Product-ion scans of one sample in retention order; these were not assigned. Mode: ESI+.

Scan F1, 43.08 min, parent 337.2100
| Peak m/z | norm. int. |
| ----- | ----- |
| 208.787 | 6 |
| 263.200 | 6 |
| 275.210 | 6 |
| 277.158 | 59 |
| 295.143 | 11 |
| 301.307 | 6 |
| 309.160 | 7 |
| 319.238 | 100 |
| 320.135 | 24 |
| 321.068 | 9 |

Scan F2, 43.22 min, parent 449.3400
| Peak m/z | norm. int. |
| ----- | ----- |
| 141.176 | 25 |
| 289.172 | 15 |
| 290.206 | 32 |
| 291.252 | 30 |
| 308.350 | 50 |
| 309.337 | 43 |
| 413.467 | 17 |
| 431.513 | 100 |
| 432.417 | 22 |
| 433.270 | 17 |

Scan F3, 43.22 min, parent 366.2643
| Peak m/z | norm. int. |
| ----- | ----- |
| 98.852 | 18 |
| 106.916 | 23 |
| 111.116 | 18 |
| 123.080 | 24 |
| 284.295 | 100 |
| 297.904 | 18 |
| 321.297 | 34 |
| 331.339 | 35 |
| 348.212 | 45 |
| 349.349 | 37 |

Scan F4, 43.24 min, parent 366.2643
| Peak m/z | norm. int. |
| ----- | ----- |
| 306.189 | 24 |
| 308.365 | 17 |
| 309.089 | 24 |
| 320.237 | 10 |
| 321.287 | 14 |
| 324.310 | 16 |
| 331.409 | 38 |
| 340.186 | 11 |
| 348.390 | 80 |
| 349.345 | 100 |

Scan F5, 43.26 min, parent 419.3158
| Peak m/z | norm. int. |
| ----- | ----- |
| 127.108 | 40 |
| 149.003 | 21 |
| 275.155 | 100 |
| 289.106 | 5 |
| 293.178 | 24 |
| 359.394 | 4 |
| 401.292 | 15 |
| 402.395 | 13 |

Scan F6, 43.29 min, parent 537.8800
| Peak m/z | norm. int. |
| ----- | ----- |
| 149.045 | 71 |
| 281.051 | 43 |
| 283.048 | 47 |
| 299.062 | 62 |
| 301.059 | 67 |
| 322.914 | 32 |
| 346.974 | 29 |
| 417.034 | 39 |
| 419.851 | 100 |
| 478.865 | 45 |

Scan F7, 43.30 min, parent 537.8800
| Peak m/z | norm. int. |
| ----- | ----- |
| 281.189 | 10 |
| 282.123 | 4 |
| 283.099 | 8 |
| 477.545 | 4 |
| 478.405 | 5 |
| 504.308 | 5 |
| 505.176 | 38 |
| 519.464 | 9 |
| 520.371 | 19 |
| 521.248 | 100 |

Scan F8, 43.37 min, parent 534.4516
| Peak m/z | norm. int. |
| ----- | ----- |
| 419.213 | 13 |
| 446.261 | 13 |
| 447.389 | 15 |
| 474.819 | 29 |
| 476.437 | 45 |
| 489.810 | 19 |
| 490.958 | 18 |
| 516.353 | 100 |
| 517.514 | 99 |
| 525.675 | 19 |

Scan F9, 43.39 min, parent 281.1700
| Peak m/z | norm. int. |
| ----- | ----- |
| 149.152 | 7 |
| 150.050 | 9 |
| 151.096 | 11 |
| 205.042 | 19 |
| 206.152 | 48 |
| 207.144 | 100 |
| 207.992 | 4 |
| 221.165 | 8 |
| 263.305 | 40 |
| 264.327 | 8 |

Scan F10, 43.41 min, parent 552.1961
| Peak m/z | norm. int. |
| ----- | ----- |
| 221.143 | 21 |
| 239.176 | 36 |
| 371.230 | 100 |
| 445.201 | 47 |
| 494.494 | 13 |
| 496.499 | 22 |
| 507.718 | 11 |
| 533.686 | 18 |
| 534.468 | 44 |
| 535.457 | 44 |

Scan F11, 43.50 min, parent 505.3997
| Peak m/z | norm. int. |
| ----- | ----- |
| 329.179 | 17 |
| 445.437 | 46 |
| 447.436 | 16 |
| 448.298 | 14 |
| 463.447 | 15 |
| 477.502 | 19 |
| 487.469 | 100 |
| 488.320 | 22 |
| 497.304 | 78 |
| 498.353 | 14 |

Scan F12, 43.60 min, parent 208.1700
| Peak m/z | norm. int. |
| ----- | ----- |
| 132.126 | 7 |
| 135.171 | 6 |
| 149.148 | 16 |
| 151.081 | 16 |
| 152.056 | 31 |
| 162.176 | 7 |
| 163.142 | 25 |
| 166.202 | 100 |
| 167.188 | 53 |

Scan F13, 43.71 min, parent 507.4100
| Peak m/z | norm. int. |
| ----- | ----- |
| 225.071 | 6 |
| 419.399 | 9 |
| 445.197 | 8 |
| 447.269 | 17 |
| 449.362 | 7 |
| 464.199 | 7 |
| 471.518 | 11 |
| 477.380 | 7 |
| 489.484 | 100 |
| 490.403 | 19 |

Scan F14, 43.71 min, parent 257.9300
| Peak m/z | norm. int. |
| ----- | ----- |
| 90.055 | 39 |
| 150.101 | 8 |
| 158.917 | 5 |
| 223.096 | 10 |
| 223.133 | 10 |
| 241.146 | 8 |
| 250.951 | 7 |
| 257.933 | 100 |

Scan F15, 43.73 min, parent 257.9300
| Peak m/z | norm. int. |
| ----- | ----- |
| 90.079 | 15 |
| 184.226 | 5 |
| 200.112 | 3 |
| 213.269 | 8 |
| 215.224 | 6 |
| 216.135 | 8 |
| 217.106 | 5 |
| 230.251 | 3 |
| 239.250 | 11 |
| 241.272 | 100 |

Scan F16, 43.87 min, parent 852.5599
| Peak m/z | norm. int. |
| ----- | ----- |
| 736.247 | 8 |
| 765.616 | 100 |
| 766.731 | 20 |
| 791.690 | 10 |
| 792.918 | 10 |
| 794.943 | 12 |
| 816.724 | 11 |
| 817.631 | 22 |
| 834.532 | 35 |
| 835.488 | 29 |

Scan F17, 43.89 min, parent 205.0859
| Peak m/z | norm. int. |
| ----- | ----- |
| 92.980 | 55 |
| 131.933 | 57 |
| 143.924 | 53 |
| 149.016 | 61 |
| 162.928 | 98 |
| 205.089 | 100 |

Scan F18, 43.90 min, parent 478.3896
| Peak m/z | norm. int. |
| ----- | ----- |
| 128.954 | 6 |
| 149.023 | 12 |
| 164.920 | 6 |
| 167.993 | 23 |
| 263.901 | 6 |
| 304.904 | 16 |
| 322.915 | 24 |
| 358.143 | 6 |
| 360.840 | 37 |
| 419.853 | 100 |

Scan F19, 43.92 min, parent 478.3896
| Peak m/z | norm. int. |
| ----- | ----- |
| 360.867 | 5 |
| 391.319 | 4 |
| 392.936 | 4 |
| 418.452 | 13 |
| 419.356 | 11 |
| 420.289 | 7 |
| 433.425 | 100 |
| 443.345 | 6 |
| 460.355 | 33 |
| 461.379 | 27 |

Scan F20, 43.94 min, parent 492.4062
| Peak m/z | norm. int. |
| ----- | ----- |
| 433.415 | 4 |
| 447.336 | 12 |
| 448.411 | 100 |
| 475.457 | 14 |
| 476.362 | 6 |

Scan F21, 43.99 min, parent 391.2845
| Peak m/z | norm. int. |
| ----- | ----- |
| 113.148 | 38 |
| 149.009 | 94 |
| 167.040 | 17 |
| 261.110 | 22 |
| 279.188 | 100 |

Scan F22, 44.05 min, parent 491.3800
| Peak m/z | norm. int. |
| ----- | ----- |
| 417.319 | 12 |
| 431.447 | 26 |
| 432.458 | 17 |
| 433.483 | 24 |
| 446.491 | 14 |
| 455.457 | 17 |
| 461.246 | 16 |
| 473.483 | 100 |
| 474.552 | 34 |
| 483.145 | 26 |

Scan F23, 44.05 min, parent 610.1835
| Peak m/z | norm. int. |
| ----- | ----- |
| 149.045 | 52 |
| 221.084 | 57 |
| 239.095 | 24 |
| 266.999 | 15 |
| 281.051 | 30 |
| 285.010 | 100 |
| 299.062 | 45 |
| 344.976 | 15 |
| 355.070 | 84 |
| 400.984 | 28 |

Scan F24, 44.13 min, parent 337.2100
| Peak m/z | norm. int. |
| ----- | ----- |
| 169.140 | 5 |
| 177.200 | 4 |
| 183.079 | 10 |
| 197.136 | 5 |
| 237.279 | 5 |
| 277.209 | 54 |
| 291.308 | 5 |
| 292.263 | 5 |
| 295.349 | 22 |
| 319.340 | 100 |

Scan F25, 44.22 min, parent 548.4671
| Peak m/z | norm. int. |
| ----- | ----- |
| 219.255 | 20 |
| 237.270 | 37 |
| 313.342 | 17 |
| 463.049 | 19 |
| 489.533 | 13 |
| 503.523 | 13 |
| 529.852 | 12 |
| 530.610 | 80 |
| 531.478 | 100 |
| 539.888 | 12 |

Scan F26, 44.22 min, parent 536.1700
| Peak m/z | norm. int. |
| ----- | ----- |
| 149.045 | 50 |
| 167.055 | 11 |
| 221.084 | 11 |
| 223.063 | 10 |
| 281.051 | 72 |
| 299.062 | 100 |
| 341.018 | 10 |
| 344.976 | 15 |
| 359.027 | 14 |
| 415.037 | 61 |

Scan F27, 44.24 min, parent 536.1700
| Peak m/z | norm. int. |
| ----- | ----- |
| 281.074 | 19 |
| 503.174 | 32 |
| 519.169 | 100 |

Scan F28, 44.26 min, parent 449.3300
| Peak m/z | norm. int. |
| ----- | ----- |
| 85.070 | 44 |
| 141.097 | 100 |
| 142.146 | 67 |
| 289.114 | 34 |
| 290.163 | 88 |
| 291.228 | 72 |
| 307.237 | 20 |
| 308.290 | 48 |
| 309.236 | 76 |
| 431.484 | 57 |

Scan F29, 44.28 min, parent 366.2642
| Peak m/z | norm. int. |
| ----- | ----- |
| 279.241 | 20 |
| 306.154 | 58 |
| 307.352 | 42 |
| 309.265 | 88 |
| 320.220 | 22 |
| 321.388 | 26 |
| 324.339 | 20 |
| 330.288 | 14 |
| 340.366 | 22 |
| 348.403 | 100 |

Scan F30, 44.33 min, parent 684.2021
| Peak m/z | norm. int. |
| ----- | ----- |
| 149.045 | 55 |
| 221.084 | 47 |
| 225.043 | 49 |
| 239.095 | 23 |
| 281.051 | 16 |
| 285.010 | 41 |
| 299.062 | 27 |
| 341.018 | 67 |
| 355.070 | 33 |
| 359.028 | 100 |

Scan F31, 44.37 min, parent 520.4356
| Peak m/z | norm. int. |
| ----- | ----- |
| 264.309 | 4 |
| 385.429 | 4 |
| 433.456 | 6 |
| 457.220 | 4 |
| 459.234 | 5 |
| 460.322 | 5 |
| 461.168 | 6 |
| 502.502 | 33 |
| 503.376 | 100 |
| 511.934 | 5 |

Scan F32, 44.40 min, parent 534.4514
| Peak m/z | norm. int. |
| ----- | ----- |
| 447.530 | 32 |
| 460.412 | 12 |
| 473.795 | 11 |
| 475.372 | 15 |
| 476.292 | 12 |
| 478.474 | 10 |
| 491.191 | 13 |
| 516.486 | 100 |
| 517.476 | 65 |
| 525.817 | 19 |

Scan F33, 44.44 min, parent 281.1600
| Peak m/z | norm. int. |
| ----- | ----- |
| 149.085 | 8 |
| 150.091 | 8 |
| 151.055 | 12 |
| 205.115 | 22 |
| 206.143 | 41 |
| 207.114 | 100 |
| 221.221 | 23 |
| 223.135 | 6 |
| 235.257 | 6 |
| 245.280 | 8 |

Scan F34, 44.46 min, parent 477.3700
| Peak m/z | norm. int. |
| ----- | ----- |
| 357.161 | 10 |
| 403.299 | 9 |
| 415.360 | 7 |
| 416.867 | 17 |
| 418.673 | 11 |
| 419.389 | 13 |
| 433.350 | 7 |
| 459.417 | 90 |
| 460.321 | 100 |
| 461.352 | 7 |

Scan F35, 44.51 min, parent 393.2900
| Peak m/z | norm. int. |
| ----- | ----- |
| 113.114 | 24 |
| 149.006 | 71 |
| 150.025 | 61 |
| 151.041 | 32 |
| 279.226 | 27 |
| 280.237 | 63 |
| 281.204 | 70 |
| 357.428 | 23 |
| 375.307 | 100 |
| 376.279 | 34 |

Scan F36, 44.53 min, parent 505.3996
| Peak m/z | norm. int. |
| ----- | ----- |
| 297.262 | 18 |
| 353.382 | 20 |
| 416.215 | 19 |
| 433.162 | 48 |
| 441.403 | 21 |
| 445.411 | 42 |
| 460.397 | 20 |
| 469.245 | 19 |
| 488.297 | 24 |
| 497.301 | 100 |

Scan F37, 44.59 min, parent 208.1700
| Peak m/z | norm. int. |
| ----- | ----- |
| 166.088 | 1 |
| 166.125 | 1 |
| 166.159 | 1 |
| 190.122 | 1 |
| 208.169 | 100 |

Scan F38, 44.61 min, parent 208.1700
| Peak m/z | norm. int. |
| ----- | ----- |
| 133.121 | 44 |
| 148.991 | 34 |
| 150.074 | 28 |
| 165.114 | 21 |
| 166.191 | 100 |
| 167.099 | 41 |
| 168.056 | 32 |
| 180.101 | 23 |
| 190.193 | 47 |
| 191.175 | 73 |

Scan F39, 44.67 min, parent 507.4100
| Peak m/z | norm. int. |
| ----- | ----- |
| 225.081 | 8 |
| 431.491 | 9 |
| 447.516 | 13 |
| 448.414 | 11 |
| 449.401 | 12 |
| 461.527 | 10 |
| 462.396 | 8 |
| 471.559 | 13 |
| 489.485 | 100 |
| 490.406 | 12 |

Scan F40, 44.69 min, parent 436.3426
| Peak m/z | norm. int. |
| ----- | ----- |
| 376.270 | 3 |
| 391.355 | 100 |
| 418.406 | 11 |
| 419.355 | 10 |

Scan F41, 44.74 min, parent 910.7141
| Peak m/z | norm. int. |
| ----- | ----- |
| 648.640 | 66 |
| 649.632 | 47 |
| 650.706 | 100 |
| 702.694 | 42 |
| 730.960 | 32 |
| 850.306 | 38 |
| 851.132 | 48 |
| 867.208 | 38 |
| 892.709 | 76 |
| 893.803 | 94 |

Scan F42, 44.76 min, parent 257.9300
| Peak m/z | norm. int. |
| ----- | ----- |
| 90.085 | 11 |
| 109.992 | 11 |
| 184.138 | 9 |
| 198.168 | 27 |
| 212.191 | 13 |
| 215.141 | 10 |
| 216.135 | 26 |
| 222.215 | 9 |
| 240.210 | 100 |
| 241.172 | 84 |

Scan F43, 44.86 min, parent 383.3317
| Peak m/z | norm. int. |
| ----- | ----- |
| 163.211 | 9 |
| 191.196 | 9 |
| 193.231 | 7 |
| 239.245 | 8 |
| 248.169 | 10 |
| 309.352 | 7 |
| 323.365 | 32 |
| 347.288 | 7 |
| 365.346 | 100 |
| 366.414 | 26 |

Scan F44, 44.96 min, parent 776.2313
| Peak m/z | norm. int. |
| ----- | ----- |
| 371.232 | 24 |
| 445.282 | 16 |
| 503.203 | 26 |
| 519.289 | 15 |
| 677.687 | 18 |
| 740.130 | 16 |
| 741.199 | 100 |
| 757.806 | 28 |
| 758.831 | 43 |
| 759.787 | 15 |

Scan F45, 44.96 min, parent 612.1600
| Peak m/z | norm. int. |
| ----- | ----- |
| 149.045 | 20 |
| 221.084 | 29 |
| 281.051 | 17 |
| 285.010 | 23 |
| 287.007 | 16 |
| 299.062 | 18 |
| 355.070 | 72 |
| 356.071 | 35 |
| 357.068 | 100 |
| 417.035 | 14 |

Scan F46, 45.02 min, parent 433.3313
| Peak m/z | norm. int. |
| ----- | ----- |
| 98.984 | 100 |
| 149.023 | 29 |
| 208.953 | 14 |
| 210.950 | 17 |
| 212.947 | 3 |
| 320.922 | 3 |

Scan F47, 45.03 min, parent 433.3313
| Peak m/z | norm. int. |
| ----- | ----- |
| 127.098 | 62 |
| 141.106 | 72 |
| 148.981 | 27 |
| 275.284 | 100 |
| 289.280 | 79 |
| 293.208 | 26 |
| 321.077 | 66 |
| 322.959 | 45 |
| 415.344 | 32 |
| 416.402 | 31 |

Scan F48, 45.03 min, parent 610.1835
| Peak m/z | norm. int. |
| ----- | ----- |
| 149.045 | 17 |
| 221.084 | 28 |
| 239.095 | 12 |
| 281.051 | 14 |
| 285.010 | 27 |
| 299.061 | 19 |
| 355.070 | 100 |
| 400.984 | 11 |
| 415.036 | 10 |
| 418.994 | 7 |

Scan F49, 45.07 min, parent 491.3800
| Peak m/z | norm. int. |
| ----- | ----- |
| 353.230 | 6 |
| 403.306 | 7 |
| 406.076 | 6 |
| 433.451 | 24 |
| 445.300 | 11 |
| 447.442 | 7 |
| 473.402 | 100 |
| 474.355 | 38 |
| 482.759 | 13 |
| 483.782 | 8 |

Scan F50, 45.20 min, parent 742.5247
| Peak m/z | norm. int. |
| ----- | ----- |
| 601.700 | 48 |
| 657.429 | 16 |
| 660.523 | 18 |
| 683.482 | 52 |
| 684.768 | 27 |
| 698.169 | 31 |
| 706.335 | 19 |
| 724.559 | 79 |
| 725.539 | 100 |
| 734.056 | 17 |

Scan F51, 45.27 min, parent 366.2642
| Peak m/z | norm. int. |
| ----- | ----- |
| 123.116 | 42 |
| 167.905 | 28 |
| 179.105 | 28 |
| 197.010 | 36 |
| 259.284 | 29 |
| 284.292 | 71 |
| 321.300 | 100 |
| 330.207 | 37 |
| 331.336 | 54 |
| 348.214 | 47 |

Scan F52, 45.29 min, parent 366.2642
| Peak m/z | norm. int. |
| ----- | ----- |
| 123.110 | 7 |
| 279.314 | 15 |
| 282.230 | 10 |
| 306.252 | 18 |
| 308.289 | 9 |
| 309.198 | 10 |
| 320.228 | 8 |
| 330.181 | 8 |
| 348.350 | 100 |
| 349.317 | 56 |

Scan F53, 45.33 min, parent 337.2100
| Peak m/z | norm. int. |
| ----- | ----- |
| 149.143 | 6 |
| 198.174 | 6 |
| 237.191 | 22 |
| 263.287 | 14 |
| 277.167 | 51 |
| 279.314 | 13 |
| 295.216 | 23 |
| 301.271 | 12 |
| 319.248 | 100 |
| 320.165 | 14 |

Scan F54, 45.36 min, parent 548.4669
| Peak m/z | norm. int. |
| ----- | ----- |
| 472.296 | 16 |
| 485.284 | 16 |
| 488.354 | 15 |
| 489.291 | 18 |
| 504.392 | 14 |
| 512.664 | 15 |
| 513.433 | 32 |
| 530.509 | 100 |
| 531.459 | 89 |
| 540.083 | 42 |

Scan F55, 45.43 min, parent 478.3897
| Peak m/z | norm. int. |
| ----- | ----- |
| 390.774 | 5 |
| 391.410 | 12 |
| 392.675 | 4 |
| 419.465 | 5 |
| 420.506 | 4 |
| 433.427 | 100 |
| 449.414 | 4 |
| 460.439 | 59 |
| 461.381 | 48 |
| 462.322 | 7 |

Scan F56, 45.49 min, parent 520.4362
| Peak m/z | norm. int. |
| ----- | ----- |
| 447.371 | 6 |
| 459.200 | 3 |
| 460.336 | 4 |
| 461.262 | 6 |
| 462.278 | 9 |
| 475.404 | 6 |
| 484.567 | 7 |
| 485.456 | 4 |
| 486.345 | 3 |
| 503.386 | 100 |

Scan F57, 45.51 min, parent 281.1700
| Peak m/z | norm. int. |
| ----- | ----- |
| 149.070 | 9 |
| 150.090 | 9 |
| 151.078 | 9 |
| 205.185 | 23 |
| 206.150 | 38 |
| 207.108 | 100 |
| 221.228 | 6 |
| 245.283 | 7 |
| 263.233 | 44 |
| 264.282 | 7 |

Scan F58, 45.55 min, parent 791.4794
| Peak m/z | norm. int. |
| ----- | ----- |
| 198.967 | 100 |
| 199.846 | 7 |
| 535.384 | 24 |
| 605.692 | 8 |
| 606.698 | 77 |
| 637.562 | 16 |
| 638.720 | 8 |
| 717.549 | 16 |
| 773.545 | 25 |
| 774.721 | 10 |

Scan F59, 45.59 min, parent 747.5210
| Peak m/z | norm. int. |
| ----- | ----- |
| 301.313 | 30 |
| 463.368 | 25 |
| 469.357 | 100 |
| 575.639 | 35 |
| 649.695 | 74 |
| 673.644 | 21 |
| 687.547 | 40 |
| 729.594 | 81 |
| 730.531 | 29 |
| 739.453 | 34 |

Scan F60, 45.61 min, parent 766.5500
| Peak m/z | norm. int. |
| ----- | ----- |
| 184.041 | 5 |
| 373.450 | 4 |
| 625.664 | 28 |
| 705.735 | 4 |
| 706.642 | 4 |
| 707.446 | 4 |
| 708.563 | 14 |
| 748.754 | 31 |
| 749.616 | 100 |
| 750.370 | 5 |

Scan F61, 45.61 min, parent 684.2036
| Peak m/z | norm. int. |
| ----- | ----- |
| 149.045 | 58 |
| 184.073 | 22 |
| 221.084 | 48 |
| 225.043 | 44 |
| 239.094 | 24 |
| 285.009 | 42 |
| 299.062 | 24 |
| 341.018 | 66 |
| 355.070 | 28 |
| 359.028 | 100 |

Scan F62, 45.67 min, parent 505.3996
| Peak m/z | norm. int. |
| ----- | ----- |
| 376.286 | 24 |
| 418.337 | 17 |
| 443.525 | 28 |
| 445.292 | 21 |
| 446.426 | 21 |
| 470.260 | 16 |
| 487.463 | 64 |
| 488.327 | 21 |
| 496.813 | 100 |
| 497.564 | 16 |

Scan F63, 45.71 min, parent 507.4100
| Peak m/z | norm. int. |
| ----- | ----- |
| 225.042 | 12 |
| 253.216 | 13 |
| 423.181 | 10 |
| 433.358 | 11 |
| 447.450 | 19 |
| 448.386 | 11 |
| 449.301 | 15 |
| 462.493 | 22 |
| 489.474 | 100 |
| 490.539 | 30 |

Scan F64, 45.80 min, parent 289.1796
| Peak m/z | norm. int. |
| ----- | ----- |
| 107.143 | 25 |
| 166.152 | 15 |
| 189.193 | 10 |
| 190.138 | 10 |
| 227.222 | 14 |
| 229.149 | 37 |
| 243.148 | 11 |
| 247.148 | 22 |
| 271.232 | 100 |
| 272.223 | 60 |

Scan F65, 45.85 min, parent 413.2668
| Peak m/z | norm. int. |
| ----- | ----- |
| 129.048 | 10 |
| 255.177 | 23 |
| 269.223 | 20 |
| 301.131 | 100 |
| 302.124 | 24 |
| 313.258 | 9 |
| 353.116 | 29 |
| 355.242 | 11 |
| 395.361 | 44 |
| 396.271 | 23 |

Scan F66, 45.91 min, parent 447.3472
| Peak m/z | norm. int. |
| ----- | ----- |
| 85.121 | 19 |
| 99.088 | 16 |
| 141.085 | 61 |
| 149.076 | 5 |
| 289.101 | 100 |
| 307.189 | 21 |

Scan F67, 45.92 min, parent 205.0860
| Peak m/z | norm. int. |
| ----- | ----- |
| 115.040 | 97 |
| 123.140 | 92 |
| 128.087 | 93 |
| 166.861 | 100 |

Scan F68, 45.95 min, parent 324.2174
| Peak m/z | norm. int. |
| ----- | ----- |
| 117.010 | 46 |
| 149.023 | 91 |
| 149.079 | 40 |
| 161.958 | 43 |
| 168.137 | 47 |
| 268.171 | 59 |
| 306.169 | 100 |
| 306.242 | 66 |
| 313.326 | 47 |
| 313.989 | 40 |

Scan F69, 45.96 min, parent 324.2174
| Peak m/z | norm. int. |
| ----- | ----- |
| 264.264 | 10 |
| 279.216 | 100 |
| 306.293 | 26 |
| 307.272 | 8 |

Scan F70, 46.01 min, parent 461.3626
| Peak m/z | norm. int. |
| ----- | ----- |
| 123.042 | 7 |
| 149.023 | 100 |
| 195.099 | 11 |
| 254.107 | 7 |
| 255.120 | 10 |
| 269.134 | 6 |
| 312.884 | 7 |
| 387.739 | 7 |
| 401.026 | 6 |
| 409.456 | 6 |

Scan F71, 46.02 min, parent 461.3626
| Peak m/z | norm. int. |
| ----- | ----- |
| 99.094 | 46 |
| 141.113 | 65 |
| 155.103 | 51 |
| 289.144 | 89 |
| 303.160 | 64 |
| 307.210 | 100 |
| 321.233 | 73 |
| 401.302 | 21 |
| 443.490 | 66 |
| 444.473 | 42 |

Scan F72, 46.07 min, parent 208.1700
| Peak m/z | norm. int. |
| ----- | ----- |
| 166.124 | 1 |
| 166.159 | 1 |
| 190.122 | 1 |
| 190.159 | 1 |
| 208.169 | 100 |

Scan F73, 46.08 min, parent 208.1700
| Peak m/z | norm. int. |
| ----- | ----- |
| 97.079 | 10 |
| 98.916 | 10 |
| 110.127 | 13 |
| 116.135 | 69 |
| 162.138 | 19 |
| 165.192 | 7 |
| 167.046 | 11 |
| 191.126 | 100 |
| 192.245 | 7 |

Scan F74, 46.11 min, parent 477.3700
| Peak m/z | norm. int. |
| ----- | ----- |
| 151.131 | 7 |
| 392.108 | 6 |
| 403.375 | 6 |
| 417.299 | 17 |
| 418.156 | 6 |
| 419.271 | 11 |
| 435.449 | 6 |
| 441.522 | 14 |
| 459.478 | 100 |
| 460.398 | 74 |

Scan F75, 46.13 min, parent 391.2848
| Peak m/z | norm. int. |
| ----- | ----- |
| 113.091 | 41 |
| 149.004 | 94 |
| 167.070 | 20 |
| 260.307 | 4 |
| 261.198 | 21 |
| 279.223 | 100 |

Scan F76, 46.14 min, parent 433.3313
| Peak m/z | norm. int. |
| ----- | ----- |
| 98.984 | 100 |
| 149.023 | 24 |
| 208.953 | 13 |
| 210.950 | 16 |

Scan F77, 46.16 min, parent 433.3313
| Peak m/z | norm. int. |
| ----- | ----- |
| 85.103 | 37 |
| 127.082 | 48 |
| 141.037 | 53 |
| 275.260 | 64 |
| 289.122 | 100 |
| 293.260 | 20 |
| 320.944 | 47 |
| 322.948 | 34 |
| 415.310 | 23 |
| 416.322 | 27 |

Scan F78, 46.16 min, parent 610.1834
| Peak m/z | norm. int. |
| ----- | ----- |
| 149.045 | 16 |
| 221.084 | 30 |
| 239.094 | 13 |
| 281.051 | 15 |
| 285.009 | 28 |
| 299.061 | 19 |
| 355.070 | 100 |
| 400.984 | 10 |
| 415.036 | 11 |
| 418.995 | 6 |

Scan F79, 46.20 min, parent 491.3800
| Peak m/z | norm. int. |
| ----- | ----- |
| 403.379 | 9 |
| 417.303 | 8 |
| 431.325 | 18 |
| 433.294 | 19 |
| 437.493 | 7 |
| 446.662 | 13 |
| 455.466 | 7 |
| 473.426 | 100 |
| 474.357 | 16 |
| 483.243 | 22 |

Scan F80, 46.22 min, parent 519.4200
| Peak m/z | norm. int. |
| ----- | ----- |
| 443.487 | 10 |
| 459.381 | 21 |
| 460.423 | 10 |
| 461.268 | 15 |
| 462.103 | 14 |
| 474.662 | 9 |
| 483.653 | 15 |
| 501.522 | 100 |
| 502.506 | 39 |
| 511.057 | 21 |

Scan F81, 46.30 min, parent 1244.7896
| Peak m/z | norm. int. |
| ----- | ----- |
| 914.943 | 39 |
| 927.871 | 28 |
| 953.828 | 75 |
| 960.427 | 44 |
| 989.157 | 43 |
| 1040.646 | 35 |
| 1147.051 | 30 |
| 1158.595 | 47 |
| 1182.967 | 37 |
| 1227.013 | 100 |

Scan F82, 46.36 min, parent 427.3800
| Peak m/z | norm. int. |
| ----- | ----- |
| 129.018 | 16 |
| 185.086 | 44 |
| 269.282 | 100 |
| 287.299 | 37 |
| 297.271 | 21 |
| 315.299 | 100 |
| 343.160 | 8 |
| 367.302 | 11 |
| 409.356 | 50 |
| 410.443 | 16 |

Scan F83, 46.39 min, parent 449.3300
| Peak m/z | norm. int. |
| ----- | ----- |
| 100.119 | 9 |
| 141.114 | 59 |
| 142.106 | 48 |
| 289.349 | 29 |
| 290.264 | 100 |
| 291.243 | 95 |
| 308.309 | 30 |
| 309.342 | 25 |
| 389.716 | 7 |
| 432.353 | 7 |

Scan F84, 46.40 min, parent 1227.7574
| Peak m/z | norm. int. |
| ----- | ----- |
| 629.678 | 22 |
| 688.878 | 20 |
| 741.947 | 19 |
| 913.666 | 26 |
| 957.578 | 20 |
| 1035.847 | 21 |
| 1140.681 | 43 |
| 1169.983 | 24 |
| 1185.581 | 47 |
| 1209.844 | 100 |

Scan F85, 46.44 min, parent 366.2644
| Peak m/z | norm. int. |
| ----- | ----- |
| 137.974 | 4 |
| 186.145 | 29 |
| 204.071 | 100 |
| 268.232 | 4 |
| 296.332 | 4 |
| 306.309 | 6 |
| 310.311 | 5 |
| 331.375 | 26 |
| 348.293 | 20 |
| 349.348 | 73 |

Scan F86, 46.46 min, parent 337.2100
| Peak m/z | norm. int. |
| ----- | ----- |
| 237.209 | 12 |
| 263.248 | 5 |
| 277.334 | 40 |
| 279.131 | 6 |
| 283.312 | 5 |
| 295.256 | 20 |
| 301.345 | 13 |
| 309.369 | 10 |
| 319.312 | 100 |
| 320.235 | 18 |

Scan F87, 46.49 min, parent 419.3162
| Peak m/z | norm. int. |
| ----- | ----- |
| 127.091 | 54 |
| 148.993 | 20 |
| 261.209 | 5 |
| 275.147 | 100 |
| 289.161 | 6 |
| 293.197 | 31 |
| 359.286 | 5 |
| 401.348 | 15 |
| 402.345 | 10 |

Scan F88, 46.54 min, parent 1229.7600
| Peak m/z | norm. int. |
| ----- | ----- |
| 355.310 | 18 |
| 644.495 | 34 |
| 848.864 | 22 |
| 938.908 | 15 |
| 1027.784 | 23 |
| 1043.855 | 17 |
| 1118.518 | 20 |
| 1142.704 | 32 |
| 1186.209 | 14 |
| 1212.133 | 100 |

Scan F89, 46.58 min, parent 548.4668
| Peak m/z | norm. int. |
| ----- | ----- |
| 239.210 | 8 |
| 488.451 | 14 |
| 489.272 | 13 |
| 490.415 | 11 |
| 503.306 | 15 |
| 513.391 | 16 |
| 530.521 | 100 |
| 531.499 | 50 |
| 532.443 | 8 |
| 540.006 | 13 |

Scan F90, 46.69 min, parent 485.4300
| Peak m/z | norm. int. |
| ----- | ----- |
| 315.281 | 23 |
| 401.310 | 15 |
| 425.192 | 44 |
| 427.376 | 19 |
| 428.213 | 16 |
| 441.533 | 27 |
| 449.387 | 15 |
| 467.347 | 95 |
| 468.513 | 100 |
| 477.192 | 15 |

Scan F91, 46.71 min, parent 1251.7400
| Peak m/z | norm. int. |
| ----- | ----- |
| 884.826 | 20 |
| 885.721 | 39 |
| 886.764 | 100 |
| 887.868 | 28 |
| 1048.841 | 21 |
| 1234.000 | 14 |

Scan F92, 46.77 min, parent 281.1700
| Peak m/z | norm. int. |
| ----- | ----- |
| 149.101 | 8 |
| 150.070 | 10 |
| 151.153 | 13 |
| 205.101 | 27 |
| 206.097 | 41 |
| 207.080 | 100 |
| 221.148 | 11 |
| 245.268 | 11 |
| 263.221 | 45 |
| 264.178 | 7 |

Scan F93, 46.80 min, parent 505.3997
| Peak m/z | norm. int. |
| ----- | ----- |
| 265.334 | 12 |
| 301.209 | 10 |
| 425.167 | 13 |
| 443.365 | 22 |
| 447.535 | 36 |
| 460.686 | 25 |
| 487.341 | 100 |
| 488.325 | 45 |
| 497.110 | 14 |
| 503.089 | 13 |

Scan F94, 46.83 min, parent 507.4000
| Peak m/z | norm. int. |
| ----- | ----- |
| 225.145 | 14 |
| 253.143 | 8 |
| 433.312 | 6 |
| 447.481 | 12 |
| 449.528 | 14 |
| 461.525 | 22 |
| 462.458 | 58 |
| 489.518 | 100 |
| 490.322 | 13 |
| 499.127 | 7 |

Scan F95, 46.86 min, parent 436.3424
| Peak m/z | norm. int. |
| ----- | ----- |
| 324.729 | 4 |
| 391.367 | 100 |
| 418.438 | 14 |
| 419.467 | 8 |
| 428.198 | 4 |

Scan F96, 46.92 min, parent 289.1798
| Peak m/z | norm. int. |
| ----- | ----- |
| 107.144 | 13 |
| 165.200 | 8 |
| 166.168 | 12 |
| 229.154 | 23 |
| 231.180 | 8 |
| 232.078 | 10 |
| 243.248 | 9 |
| 253.304 | 10 |
| 271.223 | 100 |
| 272.258 | 19 |

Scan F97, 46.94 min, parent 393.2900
| Peak m/z | norm. int. |
| ----- | ----- |
| 113.087 | 40 |
| 149.017 | 91 |
| 150.031 | 64 |
| 151.037 | 27 |
| 166.975 | 22 |
| 263.164 | 22 |
| 280.204 | 67 |
| 281.180 | 100 |
| 375.328 | 75 |
| 376.287 | 50 |

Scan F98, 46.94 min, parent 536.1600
| Peak m/z | norm. int. |
| ----- | ----- |
| 149.045 | 48 |
| 221.084 | 12 |
| 223.064 | 10 |
| 281.051 | 74 |
| 299.062 | 100 |
| 341.018 | 11 |
| 344.976 | 13 |
| 359.029 | 14 |
| 415.037 | 63 |
| 503.108 | 11 |

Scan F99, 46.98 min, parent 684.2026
| Peak m/z | norm. int. |
| ----- | ----- |
| 149.045 | 54 |
| 221.084 | 49 |
| 225.042 | 48 |
| 239.094 | 22 |
| 281.051 | 18 |
| 285.010 | 41 |
| 299.062 | 23 |
| 341.018 | 66 |
| 355.070 | 30 |
| 359.028 | 100 |

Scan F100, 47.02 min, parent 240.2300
| Peak m/z | norm. int. |
| ----- | ----- |
| 133.139 | 11 |
| 167.173 | 18 |
| 168.127 | 13 |
| 180.100 | 96 |
| 182.112 | 18 |
| 195.196 | 16 |
| 198.195 | 20 |
| 211.260 | 10 |
| 222.191 | 100 |
| 223.205 | 46 |

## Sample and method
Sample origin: Mus musculus; MERS coronavirus
MS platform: LTQ Orbitrap Velos
This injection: treatment: icMERS-CoV MA1 infection, 5x10^4 pfu; dose: 5x10^4 pfu; strain: C57BL/6J-hDPP4; material: lung; time: day 7; method: lipidomics LC-MS/MS positive mode, LTQ Orbitrap Velos, HSS T3
Title: Mouse lung lipidome response to an icMERS coronavirus MM001
MassIVE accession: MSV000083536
